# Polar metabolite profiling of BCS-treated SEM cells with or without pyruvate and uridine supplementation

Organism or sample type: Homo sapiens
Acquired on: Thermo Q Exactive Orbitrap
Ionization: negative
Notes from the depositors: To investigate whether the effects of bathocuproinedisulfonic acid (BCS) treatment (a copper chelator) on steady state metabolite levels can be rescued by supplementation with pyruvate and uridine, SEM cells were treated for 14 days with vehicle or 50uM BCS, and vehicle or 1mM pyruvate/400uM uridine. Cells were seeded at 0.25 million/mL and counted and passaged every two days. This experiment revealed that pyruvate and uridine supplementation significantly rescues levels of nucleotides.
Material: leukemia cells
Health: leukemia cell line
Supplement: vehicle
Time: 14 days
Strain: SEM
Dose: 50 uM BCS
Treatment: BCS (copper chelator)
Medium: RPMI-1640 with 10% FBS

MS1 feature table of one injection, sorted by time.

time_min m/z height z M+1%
2.90 154.087 6.5e4 - -
2.90 219.968 6.5e4 - -
2.90 280.983 6.3e4 - -
2.90 258.171 5.8e4 - -
2.90 271.228 5.5e4 - -
2.92 521.065 6.4e4 1 28
2.93 148.988 3.2e5 - -
2.93 178.929 2.6e5 - -
2.93 190.054 2.0e5 - -
2.93 149.991 1.6e5 - -
2.93 148.946 1.6e5 - -
2.93 484.926 1.3e5 - -
2.93 200.002 9.2e4 - -
2.93 102.002 7.3e4 - -
2.93 130.051 5.7e4 - -
2.93 152.035 5.7e4 - -
2.95 448.966 1.3e6 - -
2.95 148.023 2.3e5 - -
2.95 222.970 1.7e5 - -
2.95 179.976 9.1e4 - -
2.95 822.586 8.2e4 - -
2.95 155.071 7.8e4 - -
2.95 118.041 7.6e4 - -
2.95 221.082 7.4e4 - -
2.95 173.018 7.1e4 - -
2.95 226.181 6.2e4 - -
2.95 254.067 5.8e4 - -
2.95 870.591 5.7e4 - -
2.98 178.984 5.4e5 - -
2.98 122.002 4.4e5 - -
2.98 133.994 3.1e5 - -
2.98 147.030 2.6e5 - -
2.98 87.009 1.9e5 - -
2.98 100.040 1.5e5 - -
2.98 149.002 1.3e5 - -
2.98 123.008 1.1e5 - -
2.98 150.998 9.8e4 - -
2.98 96.977 9.0e4 - -
2.98 127.004 8.3e4 - -
2.98 220.147 6.6e4 - -
2.98 200.174 6.6e4 - -
2.98 121.998 6.4e4 - -
2.98 155.108 5.9e4 - -
2.98 132.986 5.7e4 - -
3.00 148.988 3.0e5 - -
3.00 442.932 1.8e5 - -
3.00 137.036 1.6e5 - -
3.00 133.087 1.1e5 - -
3.00 116.035 8.6e4 - -
3.00 185.118 7.9e4 - -
3.00 230.986 7.1e4 - -
3.00 303.497 6.8e4 - -
3.00 137.940 6.4e4 - -
3.03 136.994 1.2e6 - -
3.03 353.049 7.7e5 1 29
3.03 519.068 6.3e5 - -
3.03 178.999 4.6e5 - -
3.03 148.999 3.4e5 - -
3.03 151.963 2.0e5 - -
3.03 135.002 1.5e5 - -
3.03 222.993 1.3e5 - -
3.03 500.920 1.3e5 - -
3.03 163.061 1.2e5 - -
3.03 169.098 1.1e5 - -
3.03 849.611 7.2e4 - -
3.03 123.902 7.2e4 - -
3.03 163.077 6.6e4 - -
3.03 96.999 6.5e4 - -
3.03 138.990 6.5e4 - -
3.03 111.020 6.3e4 - -
3.03 139.994 6.0e4 - -
3.05 533.991 2.1e5 - -
3.05 446.907 6.5e4 - -
3.05 366.970 1.3e6 - -
3.05 122.991 2.0e5 - -
3.05 536.095 1.8e5 - -
3.05 199.982 1.6e5 - -
3.05 521.991 1.2e5 1 16
3.05 121.041 8.0e4 - -
3.08 490.881 7.7e5 - -
3.08 128.035 2.2e5 - -
3.08 368.966 1.2e5 1 30
3.08 192.012 6.9e4 - -
3.08 145.014 6.4e4 - -
3.10 522.853 7.6e4 - -
3.10 397.947 4.0e5 - -
3.10 407.001 3.2e5 1 23
3.10 148.945 1.5e5 - -
3.10 179.058 1.4e5 - -
3.10 256.046 9.9e4 - -
3.10 173.082 9.9e4 - -
3.10 366.351 8.7e4 - -
3.10 183.102 8.7e4 - -
3.10 154.015 6.3e4 - -
3.12 491.883 1.3e5 - -
3.13 415.007 1.8e5 1 20
3.13 742.955 1.3e5 - -
3.13 348.978 1.0e5 2 45
3.13 298.047 9.7e4 - -
3.13 201.113 8.7e4 - -
3.13 259.045 7.1e4 - -
3.13 200.174 6.0e4 - -
3.13 346.981 6.0e4 - -
3.15 492.876 1.7e5 - -
3.15 480.891 1.5e5 - -
3.15 178.984 5.0e5 - -
3.15 371.017 9.0e4 - -
3.15 159.102 7.3e4 - -
3.15 219.969 6.6e4 - -
3.15 399.943 6.5e4 - -
3.15 171.998 6.0e4 - -
3.18 83.014 1.5e5 - -
3.18 133.017 9.3e4 - -
3.20 136.040 9.9e4 - -
3.20 113.061 7.8e4 - -
3.20 165.989 5.9e4 - -
3.20 443.934 5.4e4 - -
3.23 287.997 1.9e5 - -
3.23 149.042 1.3e5 - -
3.23 129.030 1.1e5 - -
3.23 141.092 8.4e4 - -
3.23 169.008 7.9e4 - -
3.23 137.024 7.4e4 - -
3.23 239.129 6.6e4 - -
3.23 303.974 6.0e4 - -
3.23 228.205 5.8e4 - -
3.25 257.030 6.8e4 - -
3.25 378.988 8.3e5 1 16
3.25 204.981 4.1e5 - -
3.25 290.979 3.8e5 - -
3.25 114.020 1.0e5 - -
3.25 672.910 9.4e4 - -
3.25 212.973 9.1e4 - -
3.25 117.056 8.9e4 - -
3.25 122.033 8.0e4 - -
3.25 154.015 7.9e4 - -
3.25 103.040 7.6e4 - -
3.25 99.045 7.4e4 - -
3.25 153.959 7.4e4 - -
3.25 93.019 7.2e4 - -
3.25 297.243 6.0e4 - -
3.28 186.114 3.0e5 - -
3.28 186.004 1.2e5 - -
3.28 131.035 1.0e5 - -
3.28 145.014 9.5e4 - -
3.28 372.065 7.1e4 - -
3.28 307.961 5.6e4 - -
3.30 398.995 7.7e4 - -
3.30 170.009 1.0e6 - -
3.30 178.985 4.8e5 - -
3.30 322.980 2.9e5 - -
3.30 398.002 2.5e5 - -
3.30 223.980 1.5e5 - -
3.30 73.029 1.3e5 - -
3.30 291.982 1.1e5 - -
3.30 400.948 9.6e4 - -
3.30 113.024 8.9e4 - -
3.30 285.207 5.7e4 - -
3.33 167.994 6.9e5 - -
3.33 238.072 2.0e5 - -
3.33 199.097 8.4e4 - -
3.33 100.985 7.6e4 - -
3.33 200.002 5.9e4 - -
3.35 448.920 2.6e5 - -
3.35 152.971 1.1e6 - -
3.35 161.009 3.7e5 - -
3.35 179.002 1.7e5 - -
3.35 162.993 1.7e5 - -
3.35 404.930 1.5e5 - -
3.35 584.909 1.2e5 - -
3.35 248.080 1.2e5 - -
3.35 163.985 1.1e5 - -
3.35 106.995 8.3e4 - -
3.35 464.893 6.9e4 - -
3.35 279.233 6.6e4 - -
3.35 574.919 6.2e4 - -
3.35 275.013 5.7e4 - -
3.37 554.933 8.1e4 - -
3.38 117.019 5.6e5 - -
3.38 71.014 1.8e5 - -
3.38 148.946 1.5e5 - -
3.38 299.044 1.0e5 - -
3.38 288.015 8.2e4 - -
3.38 89.027 6.3e4 - -
3.40 427.174 1.9e5 - -
3.40 552.934 3.2e5 1 27
3.40 462.901 2.9e5 - -
3.40 275.987 1.7e5 - -
3.40 185.112 1.4e5 - -
3.40 81.046 1.4e5 - -
3.40 199.948 1.3e5 - -
3.40 326.188 1.3e5 - -
3.40 151.001 1.1e5 - -
3.40 153.974 9.8e4 - -
3.40 449.921 8.8e4 - -
3.40 126.989 8.3e4 - -
3.40 694.894 6.4e4 - -
3.42 458.857 6.7e4 - -
3.43 194.011 9.8e5 - -
3.43 461.907 6.0e5 - -
